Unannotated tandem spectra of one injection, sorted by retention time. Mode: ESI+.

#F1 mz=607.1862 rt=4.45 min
mz_values = [107.092,137.154,207.101,256.725,259.098,270.074,292.086,294.042,307.084,313.060,326.075,327.077,327.083,329.082,330.050,343.867,388.663,397.042,402.050,499.086,597.955,604.646]
intensity_values = [1740,2512,2029,2416,2367,2222,1691,1545,1740,2610,10000,1498,1545,2125,2125,1787,2174,2463,2610,2319,1691,1932]

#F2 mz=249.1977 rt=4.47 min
mz_values = [91.053,97.080,97.970,100.079,115.059,117.070,128.093,134.057,157.977,162.093,162.125,163.135,196.871,202.147,203.085,207.175,223.133,234.120,236.106,247.179,247.282,249.196]
intensity_values = [3481,1912,2354,2108,2059,1715,2402,2009,2009,2255,7061,2009,1912,3579,2009,1863,1814,2206,2108,3333,2744,10000]

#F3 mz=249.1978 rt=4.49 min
mz_values = [53.939,72.001,88.078,91.054,92.927,99.092,100.072,105.911,118.078,128.094,131.115,143.113,149.099,158.929,162.126,163.129,182.203,197.033,202.145,203.074,247.180,249.195]
intensity_values = [1051,1132,1321,3882,1428,2211,1294,1159,1186,1078,1105,1617,1159,1078,4636,2075,1321,1186,1321,1132,3882,10000]

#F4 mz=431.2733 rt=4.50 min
mz_values = [113.106,114.111,125.107,126.973,129.072,129.097,129.991,141.072,152.061,153.060,165.080,166.082,167.083,168.091,183.082,189.143,216.125,217.170,230.111,247.171,338.902,356.120]
intensity_values = [2217,2487,2162,2974,2487,2271,2217,2054,5083,2217,2756,2054,10000,4541,2324,2271,2595,3838,2162,2217,2487,2756]

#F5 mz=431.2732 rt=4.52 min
mz_values = [102.091,119.937,128.056,139.123,142.104,165.067,167.086,168.089,199.912,227.129,260.974,261.148,263.175,282.877,284.181,288.979,297.084,302.868,325.176,329.768,334.207,367.042]
intensity_values = [1672,1785,1672,1412,1487,2788,10000,1561,1525,1450,1525,1747,1710,2119,1450,1599,1525,1672,1821,2343,1970,1821]

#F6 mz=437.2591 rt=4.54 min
mz_values = [72.884,147.034,203.798,229.074,231.188,232.184,242.879,278.197,288.986,307.985,316.754,325.237,333.073,342.050,343.848,369.004,395.188]
intensity_values = [3606,3278,7869,5901,8199,6064,5245,7213,4425,10000,4755,5408,5738,5901,8851,3443,5245]

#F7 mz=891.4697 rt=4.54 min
mz_values = [48.983,61.005,138.128,167.087,215.153,246.176,250.037,252.068,278.085,368.069,407.102,414.271,415.271,416.268,475.185,476.310,477.197,478.197,479.193,480.136,480.195,481.196]
intensity_values = [684,697,670,3540,952,1569,657,791,1796,697,657,684,1354,1086,791,710,10000,4075,5967,643,2266,1113]

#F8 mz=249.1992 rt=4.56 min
mz_values = [62.071,91.055,97.074,99.093,100.076,102.089,113.108,116.106,125.105,128.093,131.119,136.095,141.829,162.128,163.133,174.127,202.145,203.151,205.167,206.180,247.181,249.196]
intensity_values = [205,1995,257,842,543,234,361,205,286,514,1096,198,234,6206,846,566,875,247,280,276,1724,10000]

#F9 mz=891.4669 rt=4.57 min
mz_values = [154.868,166.045,167.085,168.124,191.006,246.167,247.172,266.066,278.089,280.099,282.091,309.114,310.095,413.260,414.270,475.173,477.041,477.194,478.195,479.191,480.194,481.200]
intensity_values = [660,554,743,495,519,861,625,519,519,507,578,649,507,649,519,507,649,10000,3372,2300,1404,613]

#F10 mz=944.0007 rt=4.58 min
mz_values = [87.113,127.036,167.088,204.133,223.282,239.101,251.172,317.970,318.077,330.025,374.427,390.981,404.869,415.275,426.828,445.511,468.972,487.790,561.152,709.793,720.833,944.009]
intensity_values = [3352,1978,1923,2252,1923,2637,2142,2472,2966,2747,2472,2803,2087,2362,2472,3516,2307,2087,1978,2856,2032,10000]

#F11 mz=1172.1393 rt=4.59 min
mz_values = [153.102,157.804,195.118,250.179,251.122,252.125,254.069,267.061,468.830,492.103,624.823,639.747,675.828,735.219,762.670,812.215,830.014,833.694,859.223,883.540,943.989,1106.722]
intensity_values = [1838,1360,1985,1617,10000,4338,1508,1177,1140,1360,1323,1396,1213,1250,1140,1323,1250,1434,1213,1213,2832,1508]

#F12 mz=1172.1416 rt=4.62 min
mz_values = [60.062,97.135,106.124,122.981,132.983,161.992,218.087,226.937,250.172,251.124,252.128,253.130,253.188,302.221,421.246,663.800,676.780,836.097,837.312,887.698,944.066,948.355]
intensity_values = [1171,1027,1027,945,718,883,739,862,1602,10000,2053,1027,1088,780,842,739,924,986,760,780,924,739]

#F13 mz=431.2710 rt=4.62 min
mz_values = [60.038,95.022,125.109,133.912,152.061,155.086,162.124,167.085,168.093,172.116,174.123,188.123,202.136,207.021,211.029,215.153,217.170,219.182,220.217,231.186,246.178,279.087]
intensity_values = [1909,2034,2864,2075,2117,3320,1992,10000,2324,2407,3403,2034,1992,1868,1909,1992,9048,1909,1992,1951,3071,1868]

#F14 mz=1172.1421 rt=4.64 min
mz_values = [79.987,103.892,171.118,247.147,247.291,249.086,251.125,252.125,252.160,253.955,283.122,370.145,755.727,792.909,849.166,890.612,898.786,927.800,943.981,945.076,958.952,1020.545]
intensity_values = [905,844,720,823,699,947,10000,1790,1008,659,885,659,679,699,761,699,844,905,1482,1173,699,823]

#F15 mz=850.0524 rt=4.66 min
mz_values = [124.114,151.072,170.047,198.143,254.145,288.918,323.062,340.932,350.863,406.135,422.002,471.786,514.747,575.261,607.743,625.814,696.052,716.335,733.337,755.376,780.844,808.002]
intensity_values = [3262,3689,3049,3901,3120,3049,2837,3972,2979,2695,2979,2695,2979,2625,3191,2695,3333,2837,2695,3120,2695,10000]

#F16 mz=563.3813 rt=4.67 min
mz_values = [90.001,140.078,156.081,248.912,250.178,273.168,276.027,339.093,339.903,356.955,364.021,371.015,384.862,428.071,439.190,440.810,473.283,487.535,539.872,547.656,549.828,563.373]
intensity_values = [166,159,188,173,177,170,159,181,162,210,199,166,159,184,162,184,184,162,173,181,162,10000]

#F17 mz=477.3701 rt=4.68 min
mz_values = [63.991,80.905,125.052,129.883,135.083,151.976,189.921,224.085,249.141,250.116,250.177,251.115,251.177,251.217,275.313,298.881,335.394,377.155,429.225,430.287,462.058,471.998]
intensity_values = [1605,1482,1357,1605,1420,1111,1080,1357,1389,1142,10000,1296,2284,1357,1420,1573,1357,1235,1080,988,988,1296]

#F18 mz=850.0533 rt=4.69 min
mz_values = [150.982,212.918,216.942,275.921,297.170,339.944,406.821,417.964,430.900,437.182,475.303,559.319,565.559,573.101,613.334,632.894,694.997,787.990,807.995,809.010,809.987,810.038]
intensity_values = [3220,3013,3081,2876,3289,2808,3220,2876,2876,2603,2603,2534,2671,2603,2534,2534,3220,2603,10000,4314,2944,3767]

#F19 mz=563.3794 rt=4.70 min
mz_values = [172.067,226.946,227.942,272.855,281.784,287.088,322.379,334.163,365.918,377.816,390.919,414.233,441.341,454.925,457.931,480.974,482.237,487.320,502.779,541.891,546.385,563.373]
intensity_values = [227,239,296,277,265,277,271,271,290,258,252,220,220,284,227,220,271,227,227,284,233,10000]

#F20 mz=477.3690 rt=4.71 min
mz_values = [160.106,202.102,219.969,250.176,251.184,252.175,252.183,262.949,266.879,267.975,274.116,284.198,306.196,307.050,307.901,332.049,333.393,339.801,392.991,425.079,430.207,475.297]
intensity_values = [1036,1250,1494,10000,1830,1342,1097,1281,1097,518,1281,975,1128,1403,1250,945,823,1006,884,549,823,1647]

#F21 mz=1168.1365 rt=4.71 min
mz_values = [133.979,246.950,247.132,248.133,250.169,251.126,265.137,290.904,364.150,373.303,496.843,501.320,568.778,580.078,683.716,691.869,886.448,921.459,928.881,943.993,945.159,962.796]
intensity_values = [1476,3000,7236,2476,2047,3142,2000,1523,1476,1904,1523,1714,1571,1761,1761,1571,2333,1714,1857,10000,1476,1809]

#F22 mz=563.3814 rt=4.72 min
mz_values = [134.976,145.045,165.082,188.938,189.017,228.111,228.159,232.921,279.760,331.234,332.866,333.175,337.108,351.023,351.158,373.350,381.866,430.046,446.411,446.887,483.299,563.379]
intensity_values = [1052,1309,911,771,1005,1191,958,888,748,958,864,1215,911,1075,1098,841,864,724,748,841,771,10000]

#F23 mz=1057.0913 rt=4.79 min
mz_values = [134.937,136.077,140.064,222.848,296.141,329.262,511.572,536.281,551.122,570.725,605.961,691.669,696.682,704.595,737.747,873.582,874.029,919.405,943.986,944.990,946.025,980.913]
intensity_values = [2964,7314,3333,3796,5186,2964,4536,3889,4353,4075,3333,3240,3147,5649,3425,2964,3518,4167,10000,5649,3240,4075]

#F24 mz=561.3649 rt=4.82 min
mz_values = [134.972,159.110,192.944,215.029,252.002,269.983,274.911,277.113,295.053,298.878,299.900,303.229,352.883,355.114,362.254,383.856,422.894,433.980,454.835,489.854,513.334,545.734]
intensity_values = [9423,10000,8075,7116,6154,8652,8270,6730,6925,8075,7116,7498,5191,9041,5962,8270,6348,6539,6730,9229,6154,5962]

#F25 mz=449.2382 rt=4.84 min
mz_values = [149.024,165.069,166.077,197.016,201.048,202.051,202.125,203.043,211.133,212.032,212.863,261.135,273.319,311.119,314.036,317.194,323.229,331.226,342.116,373.184,443.325,447.269]
intensity_values = [2639,4846,6748,2332,10000,3313,2883,3435,2822,2944,2822,2147,3435,2700,2639,2454,4602,2147,3496,2208,2822,2208]

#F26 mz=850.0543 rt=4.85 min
mz_values = [107.967,303.170,337.099,339.937,394.832,432.795,433.914,566.743,580.841,604.695,655.968,660.471,675.949,677.003,689.750,702.758,711.794,733.672,737.099,808.006,809.009,809.963]
intensity_values = [1818,2057,1818,1962,2488,2488,1818,1818,2201,2201,2345,1914,1818,3589,1914,2057,2632,2153,2727,10000,2776,2057]

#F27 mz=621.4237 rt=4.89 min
mz_values = [190.926,220.090,261.077,268.918,281.049,281.240,292.240,293.173,312.141,350.006,358.016,370.992,379.920,386.778,394.116,398.805,405.121,507.987,524.888,576.776,619.373,621.416]
intensity_values = [291,265,239,323,272,330,239,239,278,252,323,252,265,337,278,291,278,278,227,317,227,10000]

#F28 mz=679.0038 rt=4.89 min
mz_values = [95.017,104.926,146.094,151.136,166.212,213.078,226.266,256.054,305.973,329.252,347.812,347.983,349.995,351.001,351.190,351.991,352.994,353.985,355.009,365.926,376.181,444.013]
intensity_values = [507,478,440,583,421,421,402,488,468,411,478,449,10000,1224,555,4675,736,631,440,468,478,478]

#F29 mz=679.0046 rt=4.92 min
mz_values = [133.981,135.977,193.000,201.150,237.251,256.061,283.903,297.716,304.700,306.213,349.994,350.842,351.002,351.992,352.996,353.313,353.992,460.733,482.743,508.880,536.714,621.901]
intensity_values = [505,544,624,637,544,690,996,544,584,690,10000,611,677,7837,2151,571,1873,611,611,637,571,664]

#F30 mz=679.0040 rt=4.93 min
mz_values = [95.018,120.000,133.018,166.094,182.937,211.113,214.950,229.767,256.046,256.068,321.322,325.661,327.902,349.996,350.128,350.998,351.994,352.993,353.294,353.992,355.283,474.939]
intensity_values = [649,339,309,316,298,298,292,292,547,547,298,303,369,10000,363,2006,7764,1678,309,1714,339,333]

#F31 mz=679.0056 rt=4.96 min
mz_values = [95.016,103.947,108.945,133.981,194.016,225.198,229.224,242.957,256.888,268.921,325.923,346.985,349.996,350.112,350.997,351.991,352.051,352.994,353.987,365.945,367.958,367.999]
intensity_values = [277,227,237,272,252,267,302,227,252,252,272,242,10000,237,1794,4919,267,1688,1240,252,262,383]

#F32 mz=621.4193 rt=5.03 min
mz_values = [136.067,156.956,160.991,207.035,308.114,332.873,338.950,343.741,367.840,372.250,380.327,388.879,398.864,425.099,455.957,464.046,496.967,550.790,569.979,576.073,619.397,621.413]
intensity_values = [1589,1729,2009,1776,1776,2383,1636,1729,2290,1682,2056,1729,1823,2056,1542,1682,2056,1589,1869,2056,3083,10000]

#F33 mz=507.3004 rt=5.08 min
mz_values = [141.107,156.946,165.065,165.167,166.078,167.083,168.086,179.065,200.067,202.946,212.936,216.119,237.123,285.101,290.846,293.166,324.782,332.866,393.272,410.834,421.010,505.324]
intensity_values = [3250,2866,2993,2549,2866,10000,2549,2357,2803,2357,2803,2484,3120,2484,2166,2549,2484,2676,3057,2421,2229,2229]

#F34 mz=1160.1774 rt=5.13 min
mz_values = [74.972,154.049,218.943,237.184,239.160,240.099,240.163,240.195,242.157,606.684,641.949,703.577,759.794,761.621,887.212,913.832,914.103,943.961,944.018,944.962,945.003,1008.438]
intensity_values = [1160,2083,1331,1433,10000,1536,2661,1229,1536,1809,1160,1570,1160,1229,1399,1229,1160,1843,1160,1741,2593,1194]

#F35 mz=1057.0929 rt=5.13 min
mz_values = [136.077,225.934,241.872,242.002,383.887,407.870,413.270,488.516,523.945,612.783,627.773,634.067,642.877,671.804,750.736,843.591,899.640,915.993,944.000,944.084,945.025,949.307]
intensity_values = [6606,2695,3303,2695,3826,2695,2610,2610,2347,2087,2957,2957,3044,2347,2000,6694,4521,2435,10000,3391,2261,3044]

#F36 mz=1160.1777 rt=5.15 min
mz_values = [133.825,135.006,194.008,236.113,236.181,239.098,239.166,240.163,241.071,242.154,273.115,331.223,628.785,692.644,828.381,838.823,886.585,919.593,925.669,943.989,945.005,981.868]
intensity_values = [2974,2000,1838,1676,1838,3677,10000,2324,1783,2487,2433,1730,2595,2162,1892,1676,1730,1892,2271,3513,2000,2000]

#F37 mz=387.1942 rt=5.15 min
mz_values = [105.015,121.091,161.929,175.013,175.043,177.021,177.068,184.118,197.086,201.997,206.964,231.087,247.129,254.981,255.162,257.817,284.121,287.104,315.229,344.927,348.214]
intensity_values = [2703,2000,2271,10000,594,2756,1730,1783,2649,2542,2162,2433,2324,1838,3027,1027,1838,811,1405,2378,1243]

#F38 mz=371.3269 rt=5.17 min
mz_values = [97.990,111.120,150.967,183.069,197.086,201.076,203.094,222.230,230.767,240.056,240.994,249.858,268.265,269.268,298.045,344.232,369.238]
intensity_values = [2056,2778,2556,2778,1166,1222,1278,2333,2444,2556,2333,555,10000,2500,1945,278,1611]

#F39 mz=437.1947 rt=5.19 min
mz_values = [61.969,97.037,116.108,130.089,145.047,153.011,163.109,165.953,173.003,193.977,194.041,215.093,234.104,234.906,240.160,278.868,287.911,303.215,329.855,333.203,374.893,394.737]
intensity_values = [10000,6379,7759,8966,5517,7241,6379,5690,5862,6897,9655,6034,6034,7759,6897,5862,7241,5862,6379,6724,5862,5862]

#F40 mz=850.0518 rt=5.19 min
mz_values = [210.986,240.157,263.181,406.203,414.274,437.190,438.182,439.182,462.906,471.961,479.151,523.981,539.392,549.926,557.889,616.350,675.973,677.008,677.174,807.963,808.010,810.021]
intensity_values = [1991,2275,2465,2703,2844,10000,2654,1801,1707,1707,1611,2037,2037,1754,1707,1707,1801,1611,2369,4124,6162,1659]

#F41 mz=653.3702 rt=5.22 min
mz_values = [118.936,198.799,209.949,236.091,242.197,291.978,353.930,367.718,379.001,423.959,426.183,427.009,431.306,436.862,437.191,437.262,437.366,438.197,439.191,446.844,469.093,507.821]
intensity_values = [544,647,573,765,838,706,750,618,618,632,706,588,559,750,10000,559,676,2720,1030,779,632,809]

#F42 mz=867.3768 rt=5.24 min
mz_values = [133.991,185.233,227.147,266.853,279.350,338.778,349.176,377.120,378.033,437.187,438.185,452.339,452.881,453.169,453.372,453.864,454.171,455.164,456.168,697.003,789.673,830.026]
intensity_values = [421,327,404,335,387,421,387,335,327,507,335,447,576,10000,378,490,3779,1675,687,335,378,387]

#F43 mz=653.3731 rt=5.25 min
mz_values = [129.137,209.967,213.913,219.949,300.932,302.266,303.104,303.211,313.846,314.880,314.996,388.165,430.042,434.814,436.758,437.191,437.245,438.193,439.200,469.102,516.143,523.166]
intensity_values = [745,1000,804,1000,745,745,961,804,765,823,1098,843,765,804,883,10000,902,2783,804,804,804,1098]

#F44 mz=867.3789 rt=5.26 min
mz_values = [271.115,279.829,342.013,362.848,368.355,371.429,437.188,438.209,446.831,447.428,453.164,454.131,455.128,456.165,456.854,492.787,499.859,555.940,557.128,567.867,619.868,646.809]
intensity_values = [978,1324,1294,1672,1230,1956,1798,1545,1104,1136,10000,947,1104,1041,1356,1072,1388,1041,1104,1104,1735,1420]

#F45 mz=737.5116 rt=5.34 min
mz_values = [133.087,159.100,194.932,197.100,233.104,286.013,318.897,326.372,330.908,332.238,344.897,398.868,438.173,461.934,499.606,519.290,544.772,556.011,573.692,608.794,728.914,734.470]
intensity_values = [7779,8894,7038,6481,10000,7408,7592,6481,9077,6668,6668,8894,6668,6111,6481,6481,8332,8332,6481,6298,7408,6481]

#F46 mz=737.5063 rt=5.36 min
mz_values = [216.980,269.803,291.155,301.073,307.877,315.187,386.136,391.174,429.283,431.392,435.993,438.198,442.806,443.237,499.117,537.245,601.347,657.850,661.505,661.607,694.431,737.497]
intensity_values = [895,828,760,872,806,760,1252,1141,1052,806,693,739,783,872,806,693,939,872,1252,895,716,10000]

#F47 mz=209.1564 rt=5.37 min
mz_values = [85.936,94.082,95.086,105.064,121.924,123.116,128.054,133.050,133.099,135.120,139.107,146.072,150.129,151.065,152.082,179.102,193.160,194.135,194.235,209.156]
intensity_values = [2261,2712,2161,1809,804,1909,1306,2764,2261,1759,2563,1809,1759,2362,1306,7588,955,10000,452,4272]

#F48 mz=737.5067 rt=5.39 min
mz_values = [120.085,135.004,173.008,181.149,183.840,207.107,291.149,322.126,337.088,340.877,370.153,417.879,418.987,467.853,475.564,514.445,514.770,534.191,642.797,646.739,650.393,737.500]
intensity_values = [1223,1026,939,1157,1005,764,786,895,1157,808,961,1288,721,742,1223,1026,786,721,895,917,1135,10000]

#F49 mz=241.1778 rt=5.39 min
mz_values = [101.948,106.064,128.063,129.065,132.972,143.084,156.087,158.092,170.099,171.104,172.098,173.849,174.122,177.784,184.110,193.160,196.028,198.127,199.125,232.855,241.176]
intensity_values = [3865,3750,4204,5342,3635,5000,8750,5000,5000,10000,3750,1364,4319,2273,4658,5229,3977,1136,5229,3750,4546]

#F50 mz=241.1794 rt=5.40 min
mz_values = [101.958,105.015,105.070,114.961,115.051,118.910,120.955,124.994,135.117,137.934,152.045,156.075,158.934,171.102,174.002,184.110,185.107,194.077,209.111,210.137,213.134,232.867]
intensity_values = [7036,6294,8149,6479,8335,6665,9258,7964,10000,8706,7407,9072,6665,8887,8335,8149,7222,6851,6851,8149,6479,7964]

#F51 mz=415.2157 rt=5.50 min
mz_values = [72.899,105.069,106.054,107.089,113.060,119.084,120.082,133.043,133.064,134.070,135.069,140.996,152.060,165.064,167.090,223.041,244.006,250.179,301.135,301.201,321.104,329.194]
intensity_values = [1222,1912,1067,778,1245,822,1689,1089,10000,2023,1044,867,1000,911,1844,1400,978,1044,956,867,845,956]

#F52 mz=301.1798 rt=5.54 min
mz_values = [95.086,110.065,116.069,130.882,131.079,133.073,160.083,183.880,185.051,196.106,199.128,201.011,201.110,202.124,207.044,211.003,211.150,224.106,247.132,252.735,263.143,299.205]
intensity_values = [5000,4255,5640,3831,3618,3618,4893,4788,4788,3831,3298,10000,3403,5317,4575,5107,4148,4148,4680,3723,3403,3511]

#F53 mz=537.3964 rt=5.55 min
mz_values = [67.091,111.024,150.972,197.038,258.105,266.128,292.958,301.191,313.222,324.875,325.786,330.792,342.035,354.091,355.092,367.065,403.144,413.933,427.120,442.496,471.078,522.265]
intensity_values = [7002,8286,7285,6572,6855,6714,6431,10000,5000,5288,5142,4429,6431,4285,6284,8145,6143,5430,6714,6284,6855,4714]

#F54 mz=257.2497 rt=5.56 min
mz_values = [111.072,127.049,140.916,141.971,156.083,167.211,170.093,171.099,172.111,172.184,176.989,181.948,182.095,184.118,185.119,186.016,210.064,213.148]
intensity_values = [2444,2222,2111,2444,3223,1722,2056,10000,5278,611,2722,2556,2278,3445,2222,1000,1666,2000]

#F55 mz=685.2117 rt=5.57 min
mz_values = [104.954,137.026,177.002,222.753,223.856,241.025,271.116,286.953,298.037,339.070,353.272,354.096,355.095,355.351,355.959,356.098,372.107,373.109,374.103,389.036,505.021,508.157]
intensity_values = [943,1315,918,1067,1067,1116,1141,1067,1017,943,1017,10000,2605,992,1191,3896,992,1191,943,1191,992,1042]

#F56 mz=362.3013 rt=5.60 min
mz_values = [101.992,102.093,103.094,123.115,140.141,143.093,202.109,203.098,209.949,212.936,233.079,253.137,255.031,283.261,284.094,284.265,285.276,302.207,340.146,340.318,341.324,342.322]
intensity_values = [2166,10000,2268,4124,2423,2681,2166,2166,2062,2474,2319,2578,2681,6445,2062,2062,2371,2732,2062,3660,2062,2423]

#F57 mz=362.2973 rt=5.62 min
mz_values = [101.026,102.093,107.088,128.110,144.040,145.045,172.108,202.111,211.107,251.071,253.949,274.182,276.169,283.256,284.265,285.263,300.897,303.198,321.180,340.311,342.330,362.299]
intensity_values = [2720,10000,3071,4124,2983,5088,4824,3071,3420,3508,3420,3860,3245,7017,3772,3245,4824,4648,4648,6841,3333,3772]

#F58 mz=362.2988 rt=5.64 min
mz_values = [90.942,95.084,102.092,123.117,128.110,133.094,136.924,165.131,166.081,184.113,184.164,193.047,200.918,221.860,261.106,264.187,283.267,290.182,294.216,312.254,340.282,343.159]
intensity_values = [3594,3792,3269,3333,3726,2681,2810,3137,2876,2549,2026,3005,2354,2418,2222,2157,10000,2091,2091,3530,2157,2942]

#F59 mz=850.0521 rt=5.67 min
mz_values = [234.970,268.070,302.886,319.929,333.222,347.197,370.210,372.300,403.944,431.943,437.170,460.964,494.207,535.839,537.406,550.244,573.196,591.592,617.196,641.737,807.998,808.998]
intensity_values = [1611,1896,1754,1848,1659,1707,2085,1564,1707,1659,1848,1659,2037,1896,1896,1659,2133,1564,1896,1564,10000,3269]

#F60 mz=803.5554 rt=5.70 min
mz_values = [113.135,175.019,263.896,315.979,405.025,409.093,486.191,499.224,521.902,529.170,534.747,536.249,537.009,537.111,537.389,538.400,538.445,539.406,548.784,555.865,775.836,801.496]
intensity_values = [2168,1871,1823,1428,1871,2168,1921,1823,2020,2069,2217,1626,1970,1675,10000,2463,3743,1970,1527,2168,1724,1478]

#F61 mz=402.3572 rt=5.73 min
mz_values = [91.058,105.958,130.867,131.083,135.080,159.972,182.983,186.127,208.941,218.190,273.043,283.263,284.262,285.266,316.078,320.128,323.227,326.854,331.111,363.201,385.050,402.354]
intensity_values = [3081,2844,1659,2133,2417,1848,1801,1564,1896,1848,1564,10000,5073,2180,1801,1659,1943,2133,2795,1896,1564,1848]

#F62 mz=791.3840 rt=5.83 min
mz_values = [234.995,235.172,270.088,277.226,319.886,367.893,407.079,407.115,407.176,408.188,409.203,435.138,435.482,476.924,510.034,533.997,537.378,538.440,539.401,557.387,577.354,606.071]
intensity_values = [1160,1354,1133,1022,1105,1243,1879,1437,10000,3811,1492,1105,994,1409,1243,1160,994,994,1354,1022,994,1299]

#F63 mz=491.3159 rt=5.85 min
mz_values = [97.106,129.131,189.017,240.124,244.999,245.146,257.151,258.151,259.899,275.161,276.164,281.160,288.066,288.178,305.201,313.215,345.833,359.083,381.928,384.215,390.234,404.957]
intensity_values = [2627,2076,1737,1737,2119,2288,10000,2034,1823,5044,2119,2416,1907,2246,2161,2288,1823,1823,1907,1823,1991,2034]

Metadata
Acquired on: maXis
Preparation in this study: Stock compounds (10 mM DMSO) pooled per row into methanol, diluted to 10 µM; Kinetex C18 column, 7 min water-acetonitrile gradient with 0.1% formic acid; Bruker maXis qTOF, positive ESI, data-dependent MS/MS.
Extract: methanol
Run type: standard
Dose: 10 µM
Title: NIH Pharmacologically Active Library
Repository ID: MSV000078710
